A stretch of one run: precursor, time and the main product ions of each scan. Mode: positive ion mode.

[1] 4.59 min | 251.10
241.9140:3 234.0696:10 233.0360:100 232.0923:41 223.0062:4 222.2131:2 221.2119:3 220.0917:1 219.2636:3 216.0911:1 215.1052:8 214.1105:2 209.1778:1 208.1546:3 207.0439:8 205.9724:5 205.1367:8 204.1118:2 194.0093:2 193.1092:2 192.0908:5 191.1915:5 190.1016:4 189.0835:2 188.0809:2 186.9515:1 180.0530:1 177.1939:2 175.0855:1 171.2063:30 165.9671:1 163.1437:1 138.1438:1 120.9914:1 119.1360:2 86.0723:3

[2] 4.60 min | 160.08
145.1186:2 143.0442:18 141.9354:100 131.8580:18 128.1691:6 127.1310:2 125.0492:4 124.0450:2 119.9761:5 119.0741:3 117.9547:19 115.9316:12 113.9693:8 108.8781:2 100.9173:3 100.0198:22 97.9522:6 88.0066:15 85.0588:5 82.0444:1 73.9916:3 60.0498:2 57.9234:2

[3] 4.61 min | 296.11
287.0072:6 279.0732:16 278.1221:100 277.1502:43 268.2503:6 267.1403:2 265.0612:3 264.0244:3 260.1064:8 259.2443:5 254.2840:3 253.0370:4 252.1798:17 251.1512:12 250.1010:77 249.0980:7 238.1125:4 237.0569:8 236.0676:20 235.1560:5 234.0486:8 233.1066:9 232.0629:90 222.0462:3 219.1118:5 217.1467:3 210.1498:3 209.2298:3 208.0211:5 205.0914:3 196.0654:2 192.1310:2 191.1524:2 187.9962:2 177.9934:3 152.0715:2

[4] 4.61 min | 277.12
267.8767:3 260.2060:18 259.0782:100 258.1534:10 249.1907:8 247.2063:2 245.1774:2 241.0769:5 240.0517:2 235.1291:6 234.2466:3 233.0851:20 232.1137:8 231.0893:57 229.9579:1 221.1705:1 220.0648:2 219.1235:4 218.1171:7 217.1118:8 216.0356:4 215.0669:8 214.0892:3 213.0502:7 206.0040:1 205.2144:1 204.0243:2 203.0131:2 193.1045:1 192.0441:1 191.0703:2 190.0145:1 188.1517:1 176.9617:1 174.1444:2 121.1210:1

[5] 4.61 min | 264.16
255.1210:2 251.8619:1 249.0996:3 247.0700:17 246.0316:100 236.0685:7 233.9848:3 232.0491:3 230.8834:1 229.0310:2 228.1168:9 222.9546:2 222.1801:4 221.0043:4 220.0460:23 218.0410:21 207.9887:1 205.9883:2 204.9903:4 204.1263:7 202.0735:7 200.1450:5 194.0294:2 192.2190:2 191.0348:3 190.1424:3 188.1966:1 180.1532:2 178.0665:2 176.0396:3 174.1922:3 165.9600:4 164.0794:4 159.1086:2 150.0192:2 135.9672:1

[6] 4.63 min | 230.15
213.0948:4 212.0628:29 202.1243:7 199.2233:2 197.9612:2 194.1636:3 188.1051:2 186.1085:2 184.2025:3 177.0648:1 170.0775:5 156.1142:2 147.9041:1 144.0432:3 137.9901:1 130.0957:1 125.9669:100 116.8481:2 116.0762:3 114.0604:1 97.9270:12 83.9278:1

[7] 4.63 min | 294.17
294.1736:32 285.7842:2 284.8497:3 277.0369:32 276.1256:100 275.1356:6 266.2508:4 264.1082:2 262.1265:6 259.2430:3 258.0618:9 252.1203:3 251.0374:3 250.1074:16 249.1069:5 248.0270:11 247.1626:3 238.3026:2 235.1894:3 234.1248:8 233.1582:3 232.2108:5 231.0596:3 230.0846:3 222.1578:3 220.1760:5 216.0442:3 209.1561:2 208.1375:6 206.0880:2 204.0977:2 194.2149:2 188.0835:2 182.1080:2 180.0401:3 164.0770:2

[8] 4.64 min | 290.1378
274.2152:2 273.0799:27 272.0762:100 271.2024:10 262.1990:4 260.1320:3 258.0902:2 255.1000:3 254.0729:7 248.1002:2 247.2649:3 246.1975:16 245.0471:10 244.1796:13 243.0307:2 232.1963:2 231.1655:6 230.2304:8 229.1047:3 228.1428:8 226.0555:5 217.0625:3 216.0181:4 208.1896:2 204.2139:2 202.1733:2 197.9215:2 192.1931:2 190.1664:3 186.0513:3 174.1453:3 159.9950:2 159.1249:6 157.8937:2 150.1010:2 131.8787:2

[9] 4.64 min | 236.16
221.1235:3 219.0689:9 218.1419:100 208.1311:8 205.1370:2 204.1698:3 201.1322:1 200.1840:5 194.1096:7 193.0823:2 192.1702:6 190.9289:2 190.0697:16 185.2018:1 180.1026:3 179.1576:2 178.1806:2 177.0348:2 176.0692:3 174.0599:2 173.1635:1 165.9912:1 163.9949:4 151.9957:2 151.0784:2 150.0693:1 148.0667:1 136.1607:2 135.0208:1

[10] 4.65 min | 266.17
258.2290:2 252.1233:4 249.1198:14 248.1039:100 238.0891:9 236.9074:2 235.7849:2 234.0461:5 231.0446:3 230.0700:8 223.9955:4 223.1149:1 222.1429:13 220.9917:5 220.0448:17 208.0471:4 206.1334:11 204.1683:5 203.1142:1 202.1797:4 198.0711:37 196.1607:3 194.0449:3 192.0744:4 190.0570:2 181.0660:8 180.0339:31 179.1144:2 178.0976:4 173.0392:2 167.9841:2 152.1441:5 149.9842:12 137.9478:2 126.0679:3 112.1101:2

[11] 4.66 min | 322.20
322.2001:85 312.7961:2 305.1429:14 304.1703:100 294.1696:18 287.1738:2 286.2450:9 280.1298:2 278.2915:14 277.0754:5 276.1482:14 264.1677:2 262.1782:4 261.2597:2 260.1218:8 257.9868:4 248.0933:3 247.1372:2 245.1801:2 240.2676:2 232.0612:2 226.1449:2 223.1000:2 221.0706:2 220.2121:2 210.1357:2 208.0072:19 193.0848:2 192.1694:62 191.0952:4 190.0639:2 176.0552:3 135.9381:5 123.0208:16 121.9984:11 108.0516:2

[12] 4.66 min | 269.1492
259.7570:2 252.0628:11 251.1598:100 250.2414:2 241.1416:6 233.0202:5 230.7796:1 227.1232:3 226.1525:1 225.0956:6 224.1196:3 223.0971:8 222.2033:2 221.0151:2 219.1517:1 210.2660:1 209.1070:6 208.2331:2 207.2022:3 206.2474:2 205.1497:3 195.0650:2 194.0679:1 191.1847:3 189.0951:1 183.9651:1 181.0565:2 179.1536:3 158.0863:1 137.1402:1 125.1115:2 101.9246:1

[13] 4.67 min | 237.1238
227.8309:4 220.0079:33 219.0636:100 218.1691:1 215.1081:2 209.0455:11 206.9802:2 206.0222:3 205.0525:1 200.9809:3 195.0184:4 194.1989:3 193.0860:9 191.9461:2 191.0522:19 190.1581:1 189.0138:2 180.9975:4 178.0235:7 177.1017:9 175.0501:2 174.0851:2 165.0792:3 162.9766:1 151.0247:1 149.0203:4 139.9012:2 138.9542:2 138.1772:2 137.0139:2 135.0362:1 126.0535:1 124.0441:3 122.0033:2 120.9584:2 93.0638:1

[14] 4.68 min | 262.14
253.1384:3 247.8715:2 247.0383:6 245.0097:21 244.0612:100 243.0695:5 241.8853:3 241.0295:2 234.0753:10 232.2636:2 230.0986:6 227.0410:3 226.1449:8 220.9649:2 220.0466:19 219.1159:5 218.0462:16 217.1541:3 216.0452:18 215.2290:2 206.0541:2 205.1843:3 204.0668:6 203.0565:3 201.9431:12 201.0579:2 200.1492:6 198.0713:2 194.1179:2 190.0128:4 189.0822:2 188.0510:2 176.0200:10 175.0786:3 164.1735:10 163.0181:3

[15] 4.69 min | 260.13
245.2773:2 244.1138:2 243.0552:23 242.1393:100 241.0340:11 232.0771:8 231.1389:5 230.2679:2 228.0418:2 224.1081:13 217.8626:3 217.0076:4 216.1286:13 215.1486:9 214.1380:25 202.1561:3 200.0478:8 199.1687:3 198.1185:10 196.0853:20 189.0347:4 188.2430:2 186.1492:8 183.0849:3 176.1061:2 173.9797:2 170.1944:5 168.0626:7 164.0205:2 162.0851:2 159.0387:2 156.1709:3 152.0697:2 145.8725:2 143.1545:2 112.0363:2

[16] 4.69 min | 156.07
139.0153:15 137.9702:80 129.0630:3 128.0098:71 127.0409:2 126.1410:6 123.9541:4 115.0277:5 113.9400:100 112.8990:4 112.0259:4 110.8968:6 109.9959:23 98.9372:2 96.9664:3 96.0780:7 86.0148:35 60.0795:2

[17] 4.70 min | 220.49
209.0645:3 205.0799:17 204.1631:10 203.0186:59 202.0483:100 193.0287:15 192.0193:18 191.0336:8 189.9608:7 189.1008:3 185.0838:3 184.1185:3 179.0488:11 177.9671:19 177.0095:11 176.0719:13 175.0073:14 174.1023:23 171.1899:3 164.9644:3 164.1373:10 162.9439:7 162.0253:7 161.0921:7 160.0852:7 151.9146:4 151.0843:9 150.1091:4 149.0104:4 148.0089:4 146.9886:4 146.0553:3 142.0407:3 136.9984:3 136.1069:3 134.0209:3

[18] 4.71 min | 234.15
224.9073:10 219.2425:7 217.0536:18 216.0550:100 206.0417:22 205.0997:2 202.9679:3 202.0507:6 194.1977:2 192.0481:6 191.0987:10 190.1454:19 188.9483:8 188.0264:20 178.2056:4 177.0759:2 176.1787:9 175.1199:4 174.0044:7 173.2007:3 172.0226:2 171.0594:2 170.0153:2 164.0618:2 163.1260:2 161.9692:4 159.1097:2 150.0331:4 148.8821:3 148.1960:3 145.9009:4 145.0065:3 128.8368:2 124.0740:3 106.0824:2 85.8916:2

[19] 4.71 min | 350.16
333.0948:30 332.1550:100 331.1912:8 322.1873:4 321.3192:2 318.2377:3 314.9597:9 314.1559:10 307.3448:3 306.2293:18 305.1441:9 304.1949:15 300.1090:3 296.0089:2 292.0246:2 291.0861:5 290.1380:5 289.0761:3 288.2058:6 286.0490:5 278.2305:3 277.2328:3 276.1523:3 272.0326:3 264.1128:3 262.0983:2 261.1829:2 260.1794:2 248.1977:2 247.1161:2 246.1465:3 244.2144:2 222.1958:3 220.0351:3 174.0869:2 143.9322:2

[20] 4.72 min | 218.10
205.8582:3 203.0476:55 201.0466:22 199.9973:100 190.0757:16 189.1789:4 186.0308:40 185.0576:2 181.9684:2 177.0560:2 176.0656:17 175.0560:5 173.9103:13 172.9244:3 172.0563:18 167.9109:42 162.1701:5 161.0287:2 160.0063:8 158.9662:6 157.9894:7 155.8152:1 150.1168:2 147.0385:2 145.9183:6 145.1203:2 144.1033:1 140.1769:2 135.9888:3 134.1591:4 132.0622:2 130.0746:7 126.0286:9 121.1378:2 100.0145:2 83.9022:2

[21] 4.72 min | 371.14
362.7274:2 355.2470:1 354.0430:19 353.0783:100 352.1017:34 343.1349:2 340.2495:1 336.1854:3 335.0049:14 334.1466:7 332.6880:1 328.2247:3 327.1086:8 326.2474:8 325.0642:9 324.1429:3 317.1532:2 312.9725:2 312.2082:3 311.0991:2 310.2328:3 309.0860:5 308.2371:2 307.2206:4 301.1698:1 296.2944:2 294.9093:1 293.2753:2 292.0762:2 291.2318:2 290.0706:2 289.0168:1 282.2831:3 281.1604:1 272.2664:2 254.1791:2

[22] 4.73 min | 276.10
267.1605:6 261.1796:3 259.0661:16 258.0345:100 257.0773:15 255.0047:4 248.0886:7 247.2319:3 245.2371:3 244.0035:3 242.0658:3 241.1488:4 240.1852:10 233.9809:5 232.0279:36 230.9846:9 230.1234:26 229.1222:3 218.0469:8 217.0566:8 216.1206:17 214.9958:5 214.1909:18 204.0210:5 202.9479:4 202.1079:6 199.1478:3 198.1782:3 191.1051:3 190.1015:3 188.0023:6 187.0993:9 186.2129:3 157.9543:3 150.1156:4 146.0756:3

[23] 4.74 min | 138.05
130.0018:3 123.0901:5 122.1177:1 120.9429:30 119.9970:94 110.9963:34 110.1029:56 96.9684:31 95.9114:100 95.0566:17 93.9167:1 92.0506:2 83.9466:2 83.0759:4 81.9077:8 69.0366:4 55.9393:2

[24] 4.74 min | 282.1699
273.2891:2 265.0330:16 264.0931:100 263.2776:5 254.1307:7 250.0393:2 247.2895:2 246.1068:10 240.1525:2 239.1893:4 238.1145:10 237.1010:5 236.1907:15 234.9616:2 229.1511:2 224.0808:5 223.1032:4 222.1864:38 220.1043:6 218.2627:5 208.1045:3 206.1707:2 204.0867:4 203.2448:2 202.1613:2 196.1020:5 194.1918:6 188.0735:2 181.9584:3 179.0538:2 176.1502:9 168.0433:2 152.0165:3 151.0759:2 150.0908:2 139.9970:2

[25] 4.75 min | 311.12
302.2831:5 294.1079:18 293.0898:100 283.2703:2 279.1346:2 276.2190:2 275.1546:7 267.2325:13 266.0964:4 265.0889:13 257.1367:2 252.1243:2 251.1905:5 250.0824:3 249.1578:5 248.0103:3 246.9767:2 239.2440:1 237.2135:2 236.0397:2 235.2102:1 233.0943:2 232.1630:1 231.2003:2 224.2224:1 223.2273:2 222.1374:1 221.1478:2 207.0926:2 197.8006:3 183.0801:1

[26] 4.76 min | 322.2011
322.2019:5 306.1209:9 305.1454:100 304.2987:3 301.2366:2 295.2453:14 294.1479:2 293.0714:2 291.1615:1 288.1045:4 287.0674:9 279.1424:11 278.0827:4 277.1106:12 264.1493:2 263.1368:4 262.1011:2 261.1818:8 245.2905:2 243.0923:2 238.2566:2 235.1000:2 233.0914:1 219.0193:2 211.1700:2 199.2283:1 193.0825:40 192.1317:26 191.0320:1 174.9871:1 137.0705:4 136.1075:3 124.0351:5 123.0070:10 122.0860:5 119.9916:1

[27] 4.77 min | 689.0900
672.2856:6 671.1376:100 670.1179:67 657.2859:5 653.1428:20 652.1704:33 645.3723:14 642.9000:11 642.1852:4 640.1201:4 638.0367:6 636.0300:8 634.8923:16 628.9119:5 628.1672:6 627.0612:6 625.9207:4 624.1001:4 617.3314:6 606.7609:10 594.2436:5 572.9554:5 556.2747:9 545.1554:4 541.0954:5 539.2253:4 528.3096:4 500.2580:6 465.3017:6 410.0734:4 396.1851:5 395.2556:4 380.3794:4 373.2058:5 278.2918:12 243.0356:4

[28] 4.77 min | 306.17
289.0427:45 288.0638:100 287.0749:15 278.0343:9 277.2780:5 276.0162:3 275.0314:5 274.1195:70 270.0435:9 264.0844:3 263.1068:10 262.0835:29 261.0717:12 260.1510:24 256.0952:14 248.1048:4 246.9351:12 246.0731:12 245.1100:5 244.1801:10 243.0765:3 242.0515:6 233.2174:4 232.0769:3 228.0125:7 226.1301:3 220.1041:6 219.1211:4 218.1385:5 216.1552:4 212.2195:5 205.1213:3 194.2071:5 190.1521:3 187.0434:7 96.0655:6

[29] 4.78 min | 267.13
258.1114:5 249.9491:13 249.1170:100 248.2225:7 245.0114:3 239.0712:7 236.9134:5 231.0777:8 225.9582:2 225.1008:3 223.1463:10 222.1985:4 221.1103:16 209.0422:6 208.2261:4 207.1386:7 206.1541:4 205.0904:5 203.1132:2 199.1595:5 193.0652:2 189.2354:2 187.1970:2 182.0584:2 181.1351:6 180.1524:4 179.1396:4 167.0900:2 166.1015:6 165.1289:4 154.2016:2 153.0683:2 152.0481:2 151.1533:2 138.0465:2 120.9838:2

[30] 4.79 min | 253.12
244.2386:3 236.0591:14 235.0906:100 234.1770:28 233.0348:1 230.2269:2 225.1486:5 224.2698:3 223.2454:2 221.1536:2 220.1929:3 217.0185:4 211.0324:5 210.2294:1 209.0751:9 208.1681:6 207.0294:6 206.1140:5 197.0513:4 195.0705:2 194.0975:3 193.0466:4 192.0538:8 191.1198:3 189.9696:2 189.1319:2 181.1168:1 180.1269:2 166.0413:3 165.1002:4 164.0860:13 154.0892:3 149.0693:1 139.0537:1 135.9949:3 100.0588:2

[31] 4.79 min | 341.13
331.9807:2 324.0611:24 323.0931:100 322.2611:7 314.0518:2 313.0896:3 312.1655:2 311.2758:2 309.0933:4 306.1118:4 305.0661:14 304.1921:2 297.0920:10 296.2292:4 295.0529:14 292.9455:2 287.0030:2 281.0817:3 280.2299:1 279.1704:7 277.0848:4 269.0384:3 267.0547:1 262.0303:2 261.0528:1 257.2365:1 253.2061:2 252.0678:2 251.0918:1 249.9793:2 234.9595:1 227.1739:1 209.1057:1 201.0780:2 199.1752:1 123.9867:1

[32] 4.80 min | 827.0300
817.2518:4 809.0583:100 808.1498:67 804.7329:12 791.2892:18 790.2361:7 783.3795:19 782.4422:5 781.3030:8 774.3585:11 764.0610:11 752.8358:8 749.0073:5 747.0565:4 746.3592:7 738.2339:5 732.2800:3 727.4139:4 703.4526:12 685.3180:4 655.2814:5 621.4130:13 611.1940:15 608.0594:10 594.2439:3 532.2301:4 506.9778:4 495.7105:15 473.2773:4 471.2385:5 467.0131:6 455.9872:5 445.4477:3 360.9335:6 314.0137:4 292.7880:3

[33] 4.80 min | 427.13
418.0075:4 410.1505:17 409.0933:100 408.2314:16 399.0963:2 395.0666:2 392.0038:3 391.1293:10 390.1261:3 384.3405:4 383.1716:12 382.2095:7 381.0759:10 380.2268:1 379.2692:1 373.2086:4 368.2299:2 367.1506:3 366.2464:3 365.1523:7 364.2267:2 363.1078:3 355.1788:2 350.2798:1 349.0979:1 347.1674:3 340.2663:1 339.2382:2 337.1811:2 313.2024:2 312.0945:1 310.3123:5 308.3256:1 304.0493:2 301.0356:2 269.0739:2

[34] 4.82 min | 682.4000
665.1435:39 664.5755:21 664.0251:100 663.2339:5 656.9429:6 655.4050:7 647.1578:17 646.1897:14 640.2375:8 638.2743:15 637.4805:7 636.2703:7 620.2175:6 610.5193:4 603.9860:4 602.1940:9 600.2333:6 583.5479:6 574.1702:8 566.5029:6 564.8167:6 555.9465:4 554.1061:12 541.2372:10 529.4706:4 528.1196:4 518.0844:4 483.5603:5 400.1796:3 396.1756:5 371.2512:4 332.4039:4 321.0513:4 319.0706:3 298.0574:5 297.2260:4

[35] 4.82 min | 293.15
276.1841:10 275.0648:100 274.1803:9 265.1784:5 264.1565:2 263.1168:4 258.0918:5 257.0685:7 256.1847:2 251.2203:2 250.1504:2 249.1765:8 248.0865:8 247.1085:10 235.0109:4 234.1139:6 233.1732:4 232.1846:2 231.1491:5 230.0999:2 229.0908:2 221.2037:2 219.7443:2 218.1323:2 213.1193:1 207.1623:2 206.1432:2 205.1133:2 204.0646:3 203.0761:2 194.1128:2 191.1661:2 189.2089:2 177.2076:1 164.9987:2 164.1336:2

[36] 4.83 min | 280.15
271.2346:5 263.1293:18 262.1071:100 261.2817:5 252.2474:4 250.2044:3 249.1738:2 248.2537:4 244.1953:5 238.0595:6 237.1088:2 236.2212:11 235.0668:5 234.0617:16 222.1091:9 221.1525:3 220.0967:9 219.2206:2 218.0515:5 217.1959:2 216.0603:9 212.1641:5 207.9594:6 206.0049:2 204.2298:2 194.0624:9 193.1381:2 192.1770:3 182.1955:3 180.1595:3 178.2221:3 176.0295:4 166.0844:4 164.1258:2 152.0179:3 124.0885:2

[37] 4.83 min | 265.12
247.9983:10 247.0863:100 246.1571:2 237.0865:7 236.0936:1 235.0932:5 229.0273:4 223.0574:4 222.1609:2 221.0150:21 220.1264:6 219.0124:16 217.9149:1 208.8825:3 206.1832:3 205.1320:4 203.9508:1 203.0784:6 201.2300:2 194.1463:1 191.9769:1 190.9975:3 182.1794:2 179.1509:2 176.9588:2 176.1636:3 166.0747:2 164.2065:1 163.1820:1 158.9579:1 153.9599:1

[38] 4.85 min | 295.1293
295.1255:16 278.0826:17 277.0059:100 276.0853:29 272.1353:2 267.0756:8 266.2937:2 265.1782:2 263.1025:4 259.9456:3 259.0218:7 258.1648:3 253.0772:2 252.2421:2 251.1271:20 250.1106:10 249.1209:20 248.1553:9 236.1222:4 234.9951:8 234.2725:9 233.1728:7 232.1145:2 230.9396:5 230.2103:2 225.1910:2 223.9249:2 220.9608:3 208.1970:3 206.0098:2 205.1377:3 192.0585:4 189.1453:3 182.1733:3 178.2194:2 164.0823:2

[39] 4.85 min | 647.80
639.2429:5 631.2695:11 630.1383:100 629.1138:98 620.3818:3 619.1826:3 614.2275:3 612.9006:13 612.3674:6 611.8561:17 610.9861:23 608.2693:4 604.1814:9 603.2957:10 601.1408:4 594.4277:9 588.0275:4 585.7631:4 584.8070:8 565.8521:3 560.3778:4 559.0128:4 558.1675:6 538.3400:4 531.1278:3 529.0621:4 525.7770:4 500.0799:5 497.0468:3 482.0299:7 480.1906:4 453.2004:3 342.1698:3 299.0380:4 235.1573:3 225.0920:3

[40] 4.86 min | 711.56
700.1508:7 695.3455:7 694.1615:51 693.0839:100 684.3036:6 683.6462:6 676.9847:7 676.1640:6 675.1062:38 668.0823:4 667.1587:36 665.8901:5 665.1732:6 657.5861:5 649.1001:13 640.2162:11 639.3705:6 632.2664:5 631.1335:7 623.3478:5 622.1259:7 614.9837:14 611.8000:9 605.2330:4 569.4141:5 560.6710:5 527.7466:11 522.9874:4 492.0914:4 471.2622:4 466.1467:5 445.2452:5 442.0062:5 389.0869:5 341.0897:12 312.0516:5

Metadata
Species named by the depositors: Coral reef sea water
Mass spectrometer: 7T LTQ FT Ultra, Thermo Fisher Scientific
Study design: Dissolved organic matter in reef seawater was profiled to test how sponge metabolism changes its composition. Seawater entering (inhalant) and exiting (exhalent) two Caribbean sponge species was compared with off reef seawater.
Setting: near-shore hard bottom reef
Treatment: off reef seawater
Method: reverse phase LC, positive ESI, FT-ICR
Material: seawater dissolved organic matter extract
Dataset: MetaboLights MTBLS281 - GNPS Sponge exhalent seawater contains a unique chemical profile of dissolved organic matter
